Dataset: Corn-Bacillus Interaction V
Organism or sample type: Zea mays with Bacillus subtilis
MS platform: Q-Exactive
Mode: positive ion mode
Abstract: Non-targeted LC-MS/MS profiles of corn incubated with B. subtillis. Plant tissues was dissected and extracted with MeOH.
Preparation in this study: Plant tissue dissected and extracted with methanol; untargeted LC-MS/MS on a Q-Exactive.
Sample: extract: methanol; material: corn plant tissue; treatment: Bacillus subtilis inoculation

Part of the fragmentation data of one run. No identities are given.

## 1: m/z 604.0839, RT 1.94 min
586.0832		278
414.0803		85
396.0616		427
380.0961		619
354.0543		82
336.0411		285
312.0386		571
297.2222		262
295.0357		98
294.0282		663
280.2125		80
279.2063		999
272.0484		76
270.0284		409
252.0232		198
228.1627		92
222.1491		321
194.0472		78
178.0517		87
177.0565		93
166.0519		79
147.0443		310

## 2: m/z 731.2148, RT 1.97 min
212.0553		71
197.0638		29
196.0604		260
195.0481		22
194.0448		196
179.0533		106
178.0498		999
167.0536		16
166.0499		168
150.0550		101

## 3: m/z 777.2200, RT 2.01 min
243.0692		21
242.0658		204
225.0592		115
224.0554		928
213.0586		41
212.0553		372
197.0638		59
196.0605		579
195.0483		106
194.0448		999
181.0369		118
179.0576		20
167.0535		81
166.0499		873
153.0545		59
138.0552		40
137.0472		54
123.0440		46
122.0600		28
110.0600		46
95.0491		31
85.0285		18

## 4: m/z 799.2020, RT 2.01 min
495.0836		21
428.1060		27
427.1040		211
426.1006		999
409.0975		30
397.0931		34
396.0902		155
291.9896		19
266.9817		33
246.0373		38
239.9949		19
232.0508		53
231.0475		519
218.0425		33
209.9848		36
203.0525		179
191.0552		162
190.0472		17
186.0457		70
185.0420		893
169.0471		30
166.0499		31

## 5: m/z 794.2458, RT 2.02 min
447.3459		20
243.0690		61
242.0658		511
225.0592		122
224.0554		999
213.0589		12
212.0552		118
197.0638		62
196.0603		615
195.0486		20
194.0448		195
181.0368		109
179.0573		14
168.0656		15
167.0532		14
166.0499		179
164.0342		15
153.0544		49
137.0471		33
123.0440		16
97.0284		13
85.0284		29

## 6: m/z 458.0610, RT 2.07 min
312.0379		842
310.0239		169
295.0353		114
294.0280		900
292.0124		141
288.0390		232
272.0438		817
270.0282		569
255.0371		150
254.0333		999
252.0218		107
237.0285		138
226.0419		153
219.0212		130
163.0408		124
162.9915		144
144.9827		100
116.9871		114
100.0768		124
98.9764		161
89.0607		174
84.9606		128

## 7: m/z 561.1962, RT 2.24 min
547.5899		215
499.9492		221
492.6701		207
478.0167		217
463.4909		204
399.2046		303
399.1539		246
386.1620		225
381.1277		190
351.1261		342
324.1251		250
295.0519		220
257.0353		305
239.0254		643
203.0552		758
202.0636		999
185.0448		847
177.0568		317
163.0408		333
121.0658		220
101.8594		184
95.0110		264

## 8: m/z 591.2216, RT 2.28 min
591.2145		529
431.1900		46
430.1788		173
429.1737		562
413.0895		23
366.1294		20
365.1271		84
351.1052		122
351.0718		20
342.1506		25
299.0601		80
284.1308		23
269.0487		20
268.1233		163
267.1201		999
267.0942		53
232.0747		154
203.0816		107
177.0569		24
157.0772		47
147.0455		28
85.0286		92

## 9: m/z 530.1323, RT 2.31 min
486.1364		15
485.1323		132
484.1277		353
424.1104		22
369.2424		15
363.1062		19
341.0894		204
340.0858		999
340.0486		44
323.0779		119
322.0748		470
283.1571		37
274.0322		11
237.0312		17
220.0307		24
177.0574		17
171.1398		20
163.0408		15
147.0450		16
145.0509		14
140.0699		95
86.0970		12

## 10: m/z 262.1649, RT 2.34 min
234.9917		11
230.1382		13
229.1378		37
209.9882		29
186.1513		14
178.0526		37
174.9712		24
166.0523		46
147.0460		38
138.9930		12
121.0663		35
120.9810		117
102.9703		218
97.0292		24
85.0286		60
84.9598		999

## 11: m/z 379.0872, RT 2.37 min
379.0878		159
216.0271		107
186.0499		88
170.0507		87
169.0472		999
158.0551		106
157.0473		441
156.0394		89
152.0568		426
141.0522		567
139.0366		126
128.0446		211
127.0366		334
125.0210		337
114.0291		125
113.0209		531
111.0417		81
107.0103		86
97.0261		556
96.0182		449
95.0104		525
83.0105		180

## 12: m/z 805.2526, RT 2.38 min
447.3460		34
256.0813		46
226.0710		89
225.0625		67
224.0555		172
208.0605		24
197.0639		69
196.0605		668
195.0508		44
194.0449		231
181.0370		110
167.0534		91
166.0500		999
164.0344		17
153.0546		55
138.0552		32
137.0472		42
123.0442		36
122.0600		22
110.0601		17
95.0491		25
85.0285		17

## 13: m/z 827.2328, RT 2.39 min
440.1163		265
410.1029		300
409.0981		999
380.0914		80
379.0875		373
266.9822		152
260.0527		80
246.0372		265
231.0475		310
230.0424		137
186.0497		135
185.0421		354
169.0472		251
157.0473		178
141.0522		145
128.0445		114
127.0366		123
125.0210		123
113.0209		162
97.0261		146
96.0182		141
95.0104		123

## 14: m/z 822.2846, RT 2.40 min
447.3469		41
437.1419		134
379.0865		32
257.0854		34
256.0813		249
238.0750		26
226.0714		73
225.0616		102
224.0556		390
208.0635		21
197.0638		92
196.0605		999
195.0538		24
194.0449		101
181.0370		119
178.0522		22
167.0554		26
166.0500		354
164.0366		22
153.0547		70
137.0472		37
85.0286		45

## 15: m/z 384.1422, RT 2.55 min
384.1418		584
367.2312		28
352.1203		31
223.0947		96
221.1169		24
221.0816		63
220.9384		55
177.0548		92
166.0500		95
163.0410		75
147.0441		999
121.0663		91
119.0505		27
110.0722		22
102.0915		157
97.0293		28
91.0550		25
90.9768		236
89.0607		66
85.0293		54
84.0818		71
84.0453		26

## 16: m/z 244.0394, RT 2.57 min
221.0243		50
216.0184		152
199.0137		72
198.0074		999
197.9821		32
197.0142		14
181.0023		11
179.9968		229
170.0144		11
167.1089		27
166.0526		30
152.0037		14
149.0977		15
147.0457		11
123.0815		11
121.1026		31
121.0662		26
109.1019		12
107.0862		11

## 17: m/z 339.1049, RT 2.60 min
193.0971		15
178.0581		131
177.1049		23
177.0547		999
175.0893		13
166.0499		54
160.0758		66
159.0920		27
158.0625		16
148.0494		13
147.0441		84
146.0600		35
146.0319		19
145.0285		197
137.0612		11
121.0663		12
117.0336		19
97.0294		11

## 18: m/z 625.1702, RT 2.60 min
596.9048		59
464.1950		86
463.1939		253
427.1070		65
380.1089		102
379.1000		999
361.0893		369
355.1351		55
302.0757		132
301.0700		704
287.0777		268
283.1589		55
255.1160		89
204.0695		65
184.0745		56
177.0563		82
167.0330		62
163.0408		65
147.0458		87
140.0695		61
136.0775		285
85.0292		58

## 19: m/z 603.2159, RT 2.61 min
587.2449		22
573.2085		83
572.1941		389
571.1902		999
543.1982		27
539.1743		77
441.2156		70
409.1429		25
393.1496		21
391.1326		63
363.1008		27
359.1050		24
328.0570		22
327.0493		234
280.1583		38
265.1595		33
256.0618		75
178.0602		23
177.0551		240
145.0295		27
140.0698		65
132.0659		22

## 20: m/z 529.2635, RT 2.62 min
529.2617		572
369.2248		228
368.2126		279
367.2092		999
362.0328		14
349.2034		27
287.0581		18
243.1190		15
184.0773		18
182.0841		74
177.0562		27
163.0405		28
147.0454		15
140.0700		83
91.0548		16
86.0969		14
85.0292		23

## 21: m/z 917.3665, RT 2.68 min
729.2700		234
728.2657		460
567.2161		80
566.2128		213
535.1967		32
534.1913		84
401.1338		223
400.1264		159
387.1187		142
370.1114		233
369.1082		999
369.0656		37
368.1003		335
347.1242		116
342.1213		34
341.1133		120
325.1239		54
316.1050		22
315.0969		176
243.1148		32
220.0968		69
166.0882		38

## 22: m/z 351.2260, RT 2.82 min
351.2254		821
334.2220		24
333.2155		126
332.2851		53
263.1246		79
230.1440		61
178.0585		129
177.0548		999
175.0891		16
158.0624		62
147.0458		20
145.0284		232
136.0767		15
130.0514		59
121.0663		48
117.0348		21
109.1023		17
105.0707		35
99.0446		16
85.0293		20
84.0453		65
81.0704		29

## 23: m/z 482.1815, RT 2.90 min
482.1787		999
321.1289		72
320.1256		376
303.1599		5
207.8050		6
189.0348		9
184.0750		7
164.0439		6
163.0410		21
147.0455		15
140.0708		8
127.0405		24
121.0658		7
109.0298		6
107.0860		6
99.0450		5
97.0291		5
85.0294		26
84.0815		6
81.0343		8

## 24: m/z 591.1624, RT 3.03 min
445.1131		83
428.1066		44
427.1026		168
410.0944		33
409.0921		117
383.0758		58
381.0970		57
353.1082		33
343.0818		70
341.0647		26
339.0919		24
314.0733		42
313.0702		149
308.1155		219
307.1129		999
307.0794		43
307.0641		29
306.1096		853
306.0764		37
306.0611		27
301.0708		25
85.0285		92

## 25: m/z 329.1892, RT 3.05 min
313.1946		34
312.2219		36
312.1856		13
285.2300		29
285.1310		120
285.1019		12
284.2215		273
284.1279		465
284.0985		21
268.1908		44
266.2155		13
252.2000		33
207.1271		23
184.1357		28
165.1144		13
148.0476		119
147.0441		999
122.0693		12
121.1019		18
121.0649		217
93.0706		13
91.0548		12

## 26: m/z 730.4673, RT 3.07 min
591.2672		69
449.1683		917
379.1471		65
360.7365		58
340.0913		84
337.6507		54
305.1037		265
304.1083		75
285.1341		89
284.1280		536
224.9092		53
219.9190		62
177.0566		113
148.0490		109
147.0441		999
135.0346		52
121.0661		203
97.9104		49

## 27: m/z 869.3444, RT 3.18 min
746.2903		41
729.2834		131
728.2650		247
567.2288		93
566.2128		314
534.1946		47
460.1568		67
401.1334		244
400.1266		185
388.1272		45
387.1191		204
370.1129		170
369.1086		999
368.1010		232
347.1230		212
341.1141		168
325.1207		44
315.0971		200
285.1266		41
220.0987		70
166.0889		76
138.0927		45

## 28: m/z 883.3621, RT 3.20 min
729.2704		83
728.2671		246
567.2177		108
566.2147		284
534.1884		74
460.1498		98
402.1354		63
401.1345		356
400.1273		139
388.1242		60
387.1190		273
370.1111		210
369.1080		999
368.1006		263
347.1237		170
341.1198		101
325.1184		63
316.1059		57
315.0970		262
220.0973		107
166.0864		105
138.0929		55

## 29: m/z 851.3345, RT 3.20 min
729.2808		96
728.2676		199
566.2137		175
460.1587		106
402.1449		103
401.1344		299
400.1350		111
388.1295		83
387.1188		313
371.1236		141
370.1118		253
369.1084		999
368.0999		229
347.1231		168
341.1144		155
339.0972		177
325.1181		128
315.0967		294
295.1114		78
220.0969		125
166.0865		191
138.0929		97

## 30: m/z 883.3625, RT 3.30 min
729.2698		109
728.2668		215
567.2171		142
566.2135		316
534.1874		78
492.1750		36
460.1497		90
402.1380		70
401.1341		323
400.1269		145
388.1225		56
387.1189		249
370.1115		206
369.1082		999
368.1007		281
347.1243		100
341.1135		107
325.1182		67
315.0971		177
220.0971		66
166.0865		56
138.0915		36

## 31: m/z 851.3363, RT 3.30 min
729.2693		143
728.2678		272
625.2395		70
566.2129		161
492.1761		165
461.1525		127
460.1497		408
402.1440		74
401.1341		279
400.1280		142
388.1237		75
387.1181		241
370.1125		248
369.1082		999
368.1009		301
347.1242		111
341.1125		150
325.1191		87
315.0981		172
220.1007		72
166.0865		182
138.0915		126

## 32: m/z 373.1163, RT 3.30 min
373.1161		999
329.1630		54
328.1542		203
230.1783		44
216.1597		111
198.1494		93
194.0451		111
192.0735		81
191.0703		527
178.0605		51
177.0545		266
166.0501		123
151.1131		34
145.0284		91
133.1030		48
121.0648		179
111.0814		24
105.0711		22
93.0706		36
90.9775		18
84.0451		18
81.0708		65

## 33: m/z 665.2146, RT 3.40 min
665.2164		999
633.2027		49
622.2416		62
621.2303		197
590.2130		115
589.2020		409
558.1871		138
557.1743		220
525.1580		130
499.1621		60
497.1505		184
490.1949		52
489.1859		210
358.2097		42
321.0818		131
309.1265		58
293.0834		53
276.1557		261
177.0567		87
177.0336		50
147.0454		63
121.0660		146

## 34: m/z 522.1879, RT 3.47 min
401.1255		34
400.1223		273
399.1189		999
399.0691		39
371.1225		30
369.1080		84
368.0986		82
367.0927		148
353.1136		62
341.1128		32
339.0978		99
325.1232		37
323.1076		34
321.0863		45
311.1017		33
296.1112		29
295.1069		120
294.0988		29
293.0911		50
280.0818		38
279.0756		54
267.1130		31

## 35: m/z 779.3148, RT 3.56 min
625.2328		109
624.2185		363
586.2482		185
585.2310		547
568.2401		208
567.2231		594
495.2076		295
494.1919		428
481.1898		228
480.1778		806
463.1680		431
462.1663		999
444.1624		330
434.1759		199
420.1634		259
402.1449		424
374.1537		188
341.1206		283
327.1042		217
281.0950		109
177.0563		105
136.0773		105

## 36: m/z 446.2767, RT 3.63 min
446.2766		349
414.2447		16
293.2139		18
275.2030		17
147.0458		17
137.0667		43
137.0474		51
136.0619		999
125.0974		34
123.0553		174
121.0662		61
121.0582		13
119.0865		14
109.1021		24
107.0866		33
105.0711		42
95.0865		35
93.0707		15
91.0546		16
85.0292		30
81.0706		31
79.0550		13

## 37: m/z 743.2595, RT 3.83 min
699.1429		11
527.8735		11
439.1303		13
438.1260		84
437.1205		282
349.2411		16
330.1282		238
329.1258		999
329.0906		47
299.1749		13
298.1750		16
297.1698		18
231.0533		10
229.1460		13
177.0562		16
166.0506		11
147.0457		50
145.0506		13
126.9458		11
121.0653		12
120.8801		11
109.1023		19

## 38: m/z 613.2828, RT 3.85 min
467.2651		47
398.1917		13
389.2349		10
373.1857		28
329.1293		14
308.1472		53
307.1434		206
295.0996		10
285.1272		56
252.1638		31
234.1514		27
216.0592		14
184.0757		10
161.1091		14
148.0476		119
147.0441		999
144.0807		66
140.0695		11
121.0655		17
119.0505		37
107.0858		11
84.0452		12

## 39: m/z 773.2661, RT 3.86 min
468.1441		55
467.1305		266
439.1318		32
438.1238		270
437.1205		999
437.0634		41
360.1399		253
359.1368		993
359.0945		39
330.1287		193
329.1258		790
329.0888		35
251.0937		11
243.0652		15
177.0570		43
147.0459		41

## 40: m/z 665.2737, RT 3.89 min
360.1398		233
359.1368		999
359.0942		50
340.0548		53
330.1290		236
329.1260		979
329.0907		40
298.1442		124
275.2014		84
207.0650		145
194.0446		93
177.0548		112
175.0407		38
166.0502		84
147.0455		39
133.1023		21
119.0865		21
109.1022		20
105.0707		22
91.0550		23
85.0289		31
81.0706		19

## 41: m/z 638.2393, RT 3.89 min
638.2423		999
620.2376		44
510.2076		80
509.2015		172
383.1575		171
365.1534		169
350.1782		48
349.1685		302
346.0447		130
331.1572		213
330.0667		125
312.0498		725
294.0439		123
286.0752		44
268.0651		105
255.0329		103
240.0684		45
222.0587		113
219.0327		111
201.0210		107
177.0564		77
147.0441		152

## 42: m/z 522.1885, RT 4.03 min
459.1378		246
458.1347		999
441.1273		257
440.1237		796
430.1443		55
414.1510		130
412.1371		164
398.1215		109
388.1361		91
387.1573		53
386.1555		129
384.1353		258
381.2712		48
369.1240		49
366.1287		50
356.1439		54
169.0486		55
145.1023		53
140.0685		158
121.0660		54
107.0865		48
105.0705		91

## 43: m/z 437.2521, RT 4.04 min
437.2505		999
405.2838		42
388.1326		29
353.1619		98
327.1063		42
303.0680		645
301.0522		975
282.1727		136
204.1405		40
186.1151		50
147.0452		49
145.1032		33
123.1180		34
123.0817		30
121.1018		40
121.0661		142
109.1023		43
105.0706		43
95.0862		46
93.0704		40
84.0451		28
81.0706		58

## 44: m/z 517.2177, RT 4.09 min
517.2168		191
447.3521		12
423.2353		44
407.2381		37
406.2280		286
405.2248		999
405.1743		47
373.2051		23
350.2083		32
349.1996		120
295.1922		10
277.1800		46
209.0206		12
203.1818		24
201.1300		12
184.0734		59
137.0597		78
134.9821		42
121.1021		11
121.0659		23
104.1081		49
81.0708		24

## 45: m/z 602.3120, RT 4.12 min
527.2869		35
457.2644		77
456.2607		342
455.2574		999
455.1977		39
409.2572		39
352.2307		245
344.1402		142
326.2188		41
309.1911		36
277.2180		44
243.1278		44
242.1207		169
231.0470		101
224.1133		31
209.1145		230
194.0469		64
147.0459		75
121.0664		31
116.0175		35
95.0866		110
81.0704		51

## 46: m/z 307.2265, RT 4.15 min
307.2308		920
291.1951		371
289.1797		385
275.2003		795
173.1197		366
149.0961		436
147.1169		440
147.0442		999
137.0961		417
133.1011		513
125.0961		476
123.0807		385
119.0858		473
109.1014		551
109.0649		346
107.0857		599
105.0700		479
97.1013		570
95.0855		472
93.0699		374
87.0441		618
81.0700		598

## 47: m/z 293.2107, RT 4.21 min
293.2150		508
276.2034		263
275.2001		999
257.1895		172
173.1326		177
149.0962		208
147.1174		224
145.1012		190
133.1011		267
131.0857		163
125.0961		180
121.1011		257
119.0855		246
109.1011		252
107.0854		370
105.0700		298
95.0855		326
95.0492		244
93.0700		288
91.0543		217
81.0701		436
79.0543		230

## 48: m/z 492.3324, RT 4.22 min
492.3350		135
475.3260		32
474.3209		102
338.2238		17
337.2198		193
336.2166		773
335.2597		13
318.2063		32
304.1900		17
248.1640		33
217.1630		31
216.1595		221
198.1488		18
185.1368		12
184.1332		85
166.1223		15
122.0681		98
121.0648		999
103.0542		13
93.0699		32
91.0542		15
81.0700		16

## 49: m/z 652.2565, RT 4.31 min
652.2590		872
578.2386		83
577.2385		124
523.2145		187
379.1610		180
363.1896		101
346.0438		85
330.0607		258
328.1030		249
325.1124		83
313.0568		99
312.0494		999
294.0380		136
286.0710		158
268.0647		133
255.0288		210
240.0696		87
222.0591		90
219.0292		183
211.0419		89
201.0211		132
191.0193		96

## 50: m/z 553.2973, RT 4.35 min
553.2980		523
483.2209		16
333.1749		16
331.1010		18
186.0778		17
185.0770		105
184.0734		999
124.9999		56
104.1068		22
86.0965		100

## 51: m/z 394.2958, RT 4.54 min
377.2344		69
349.1753		78
331.1638		114
269.1982		101
268.1902		522
256.1914		139
224.1680		40
209.1151		322
181.1443		138
180.1383		999
152.1447		40
152.0323		186
121.1022		37
121.0663		116
119.0865		41
109.1021		86
107.0861		42
105.0705		48
95.0498		32
84.0813		51
81.0708		120
79.0548		44

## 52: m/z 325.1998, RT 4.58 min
325.1977		239
291.1960		27
273.1837		18
250.9998		32
189.1275		21
174.9922		168
159.1169		17
135.1169		18
133.1013		18
121.1012		22
119.0857		22
116.9948		18
109.1013		21
107.0856		28
105.0698		20
98.9842		999
97.0650		38
95.0857		27
93.0699		30
91.0543		19
81.0701		34
79.0545		18

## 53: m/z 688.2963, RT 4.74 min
516.1832		167
480.2350		265
381.0974		122
380.0942		781
379.0874		999
355.1904		62
218.0450		92
200.0319		476
186.0520		106
185.0420		114
169.0470		276
158.0570		67
157.0470		185
156.0415		75
141.0522		132
128.0444		123
127.0381		137
125.0210		135
113.0208		173
97.0260		126
96.0184		149
95.0104		122

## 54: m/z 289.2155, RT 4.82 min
273.1857		278
257.1899		353
173.1326		237
169.0512		249
159.1168		397
149.0962		538
147.1168		681
145.1013		582
135.0805		336
133.1012		920
131.0856		327
121.1011		246
119.0855		798
117.0700		213
107.0855		429
107.0491		303
105.0699		999
95.0855		391
93.0699		350
91.0542		526
81.0700		442
79.0544		290

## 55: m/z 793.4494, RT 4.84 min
439.2000		38
438.1969		294
438.1390		11
437.1934		999
380.2491		30
379.2460		123
135.0805		22

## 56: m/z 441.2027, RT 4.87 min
441.2013		999
424.3432		114
402.2588		36
348.2229		234
347.2196		799
331.2191		29
330.2114		193
329.2085		742
286.2423		185
268.2313		54
267.1255		47
255.0792		39
209.1182		43
135.0821		43
134.9818		415
121.0664		54
107.0867		63
95.0865		63
95.0499		23
93.0710		46
91.0550		23
81.0700		69

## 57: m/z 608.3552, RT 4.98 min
542.3209		51
483.2478		38
444.3113		27
346.2374		28
337.2736		30
316.1963		91
315.1927		224
285.1307		56
284.1276		250
275.1999		34
148.0474		112
147.0441		999
146.9819		66
133.1027		30
125.0960		27
121.0648		136
119.0491		45
107.0855		70
95.0856		30
93.0699		35
91.0543		42
81.0701		32

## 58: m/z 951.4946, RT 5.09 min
506.2570		93
505.2535		326
470.2360		46
469.2325		172
357.2401		28
336.2610		13
335.2578		64
312.2604		29
311.2573		131
196.0065		33
195.0029		999
176.9923		55
135.1167		12
134.9817		156
121.1012		14
109.1010		11
107.0856		11
97.1013		29
95.0856		22
93.0699		14
83.0857		32
81.0701		24

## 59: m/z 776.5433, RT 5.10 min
520.4010		49
470.2378		31
469.2330		121
335.2577		69
331.3032		248
331.1885		57
330.3001		999
313.2787		31
312.2895		58
311.2620		24
300.2889		33
294.2785		49
282.2792		60
184.0762		19
134.9818		114
121.1012		25
109.1013		30
95.0857		45
93.0701		26
83.0864		23
81.0701		40
75.0636		83

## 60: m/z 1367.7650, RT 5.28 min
917.5915		13
473.2538		19
472.2514		219
471.2480		999
360.2595		18
359.2556		82
338.2769		59
337.2733		257
209.0186		14
134.9817		622
133.1011		11
123.1168		12
121.1012		14
109.1011		24
107.0856		12
97.1011		13
95.0855		50
93.0699		15
83.0856		19
81.0700		49
79.0544		11

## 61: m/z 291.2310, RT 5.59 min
275.2011		213
163.1481		180
161.1327		166
159.1170		181
149.1326		471
149.0961		200
147.1171		194
145.1012		125
135.1168		852
133.1013		268
131.0856		166
121.1012		769
119.0856		263
109.1012		308
107.0856		707
105.0701		216
95.0856		442
93.0700		999
91.0543		202
83.0857		138
81.0701		574
79.0545		588

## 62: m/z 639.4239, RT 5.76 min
623.2819		165
622.2781		333
607.2551		173
580.2673		185
566.2476		456
565.2444		999
537.2458		210
536.2394		275
521.2600		130
504.2482		134
503.2444		269
492.2582		107
480.2505		127
478.2298		131
477.2254		263
466.2313		154
465.2284		322
460.2243		130
452.2202		192
449.2319		128
421.2355		119
420.2306		182

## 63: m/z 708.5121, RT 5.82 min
665.4598		75
664.4569		317
663.4538		430
609.3958		91
608.3949		406
607.3914		627
553.3317		55
552.3314		299
551.3280		530
497.2723		78
496.2692		486
495.2658		999
441.2097		44
440.2058		233
439.2031		571
389.2055		51
384.1438		98
383.1409		328
327.0775		134
124.0807		45
117.0909		61
102.0687		49
